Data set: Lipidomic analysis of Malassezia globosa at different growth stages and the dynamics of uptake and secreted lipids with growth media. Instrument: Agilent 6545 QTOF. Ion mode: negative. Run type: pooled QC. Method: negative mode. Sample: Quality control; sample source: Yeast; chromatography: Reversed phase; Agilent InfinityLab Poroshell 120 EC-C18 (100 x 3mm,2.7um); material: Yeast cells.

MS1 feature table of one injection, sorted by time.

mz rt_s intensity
446.320 1399 2.0e3
502.364 1399 1.4e3
169.834 1399 1.3e3
187.004 1399 3.1e3
313.080 1399 2.9e3
509.318 1399 2.0e3
429.304 1399 1.7e3
813.601 1399 1.1e3
413.309 1400 2.2e3
298.048 1400 1.3e3
294.182 1400 1.2e3
415.322 1400 2.4e3
416.325 1400 2.4e3
399.313 1400 1.3e3
414.310 1401 1.3e3
444.322 1401 1.6e3
412.312 1402 1.1e3
769.623 1403 1.4e3
471.333 1404 1.1e3
118.900 1404 1.1e3
559.315 1404 1.0e3
255.233 1404 1.2e3
1863.407 1406 1.3e3
1756.407 1406 1.1e3
1749.412 1406 1.9e3
1755.409 1407 1.5e3
1868.402 1407 1.2e3
175.873 1408 1.0e3
149.007 1408 1.1e3
143.901 1409 2.2e3
721.454 1409 1.0e3
559.325 1410 1.2e3
203.016 1410 1.2e3
272.984 1410 1.0e3
132.923 1410 2.8e3
116.928 1411 1.6e3
157.012 1413 1.3e3
175.873 1413 1.1e3
255.234 1415 1.1e3
170.833 1415 1.1e3
415.321 1415 1.4e3
1967.474 1416 2.3e3
335.012 1416 1.1e3
428.306 1417 1.1e3
531.318 1418 2.0e3
982.990 1418 1.2e3
559.316 1418 1.0e3
514.325 1419 2.7e3
462.313 1419 1.3e3
415.310 1419 2.1e3
516.324 1420 1.8e3
500.311 1421 1.1e3
461.330 1421 1.1e3
543.317 1421 1.3e3
218.928 1421 1.5e3
487.354 1422 2.0e3
501.309 1422 1.2e3
559.319 1422 1.1e3
340.204 1422 1.3e3
532.319 1423 1.4e3
415.307 1424 1.3e3
755.625 1424 2.2e3
139.007 1424 1.7e3
173.007 1424 1.1e3
415.319 1426 2.4e3
416.324 1426 2.5e3
487.363 1426 1.8e3
418.326 1426 1.8e3
203.016 1426 1.5e3
659.401 1427 2.1e3
132.013 1427 1.5e3
247.061 1427 1.3e3
399.293 1427 1.0e3
233.009 1427 2.3e3
509.317 1427 2.2e3
412.312 1427 1.5e3
431.300 1427 1.2e3
187.003 1427 2.9e3
115.002 1427 2.7e3
428.272 1427 2.3e3
415.313 1427 1.8e3
764.602 1427 1.8e3
173.061 1427 1.6e3
157.014 1427 1.5e3
114.005 1427 1.4e3
607.461 1427 1.4e3
313.218 1427 1.3e3
1749.410 1427 1.3e3
172.064 1427 1.2e3
557.351 1427 1.1e3
1678.394 1427 1.1e3
529.464 1428 2.9e3
289.058 1428 1.9e3
232.013 1428 1.9e3
1751.411 1428 1.8e3
304.052 1428 1.5e3
1753.410 1428 1.3e3
260.008 1428 1.1e3
190.004 1428 1.1e3
186.007 1428 1.9e3
201.056 1428 1.4e3
1176.782 1428 1.4e3
318.103 1428 1.3e3
502.364 1428 1.3e3
225.026 1428 1.2e3
1529.353 1428 1.1e3
216.055 1428 1.1e3
224.029 1428 2.8e3
557.364 1428 1.2e3
200.059 1428 1.1e3
303.055 1428 1.1e3
304.106 1428 1.0e3
105.017 1429 3.1e3
149.009 1429 2.5e3
144.052 1429 1.9e3
265.052 1429 1.8e3
1752.411 1429 1.8e3
319.100 1429 1.7e3
261.004 1429 1.5e3
274.060 1429 1.5e3
1212.787 1429 1.2e3
529.321 1429 1.2e3
204.056 1429 1.1e3
305.048 1429 2.0e3
241.058 1429 1.8e3
165.001 1429 1.6e3
167.038 1429 1.4e3
104.021 1429 1.4e3
129.003 1429 1.4e3
299.027 1429 1.1e3
277.054 1429 1.1e3
1750.412 1429 1.4e3
430.272 1430 2.0e3
275.057 1430 1.9e3
264.056 1430 1.9e3
203.000 1430 1.6e3
272.984 1430 1.3e3
217.052 1430 1.8e3
242.177 1430 1.2e3
1677.390 1430 1.1e3
399.294 1430 1.0e3
566.382 1430 2.5e3
415.319 1430 2.1e3
713.623 1430 1.6e3
685.590 1430 1.0e3
500.365 1431 2.0e3
460.334 1431 1.2e3
134.865 1431 1.8e3
1832.423 1431 1.2e3
202.002 1431 1.1e3
1937.426 1432 2.3e3
1603.371 1432 1.1e3
102.005 1432 1.3e3
191.015 1432 1.5e3
113.003 1433 2.5e3
445.085 1433 1.1e3
1910.430 1433 1.3e3
448.317 1433 1.2e3
294.182 1433 1.1e3
490.313 1434 1.1e3
471.334 1434 1.0e3
261.004 1434 1.2e3
429.303 1436 1.9e3
104.001 1436 1.9e3
312.172 1436 1.1e3
783.564 1437 1.1e3
415.322 1439 2.2e3
487.364 1440 1.7e3
769.622 1441 2.0e3
543.317 1442 1.3e3
531.318 1443 1.9e3
532.318 1443 1.2e3
157.011 1443 1.1e3
257.937 1443 1.3e3
573.310 1443 1.1e3
755.625 1444 2.2e3
462.314 1444 1.1e3
297.154 1444 1.1e3
982.991 1445 1.0e3
314.080 1445 1.7e3
240.061 1445 1.2e3
143.901 1445 2.0e3
514.326 1446 2.0e3
118.996 1446 1.0e3
559.313 1446 1.6e3
501.308 1446 1.3e3
516.324 1447 1.9e3
770.624 1447 1.1e3
756.628 1447 1.7e3
415.317 1447 2.0e3
530.320 1448 1.3e3
415.310 1448 2.7e3
542.319 1448 1.0e3
136.892 1448 1.4e3
529.376 1448 1.1e3
768.624 1448 1.0e3
248.960 1449 1.3e3
255.234 1449 1.0e3
461.330 1449 2.1e3
502.363 1449 1.4e3
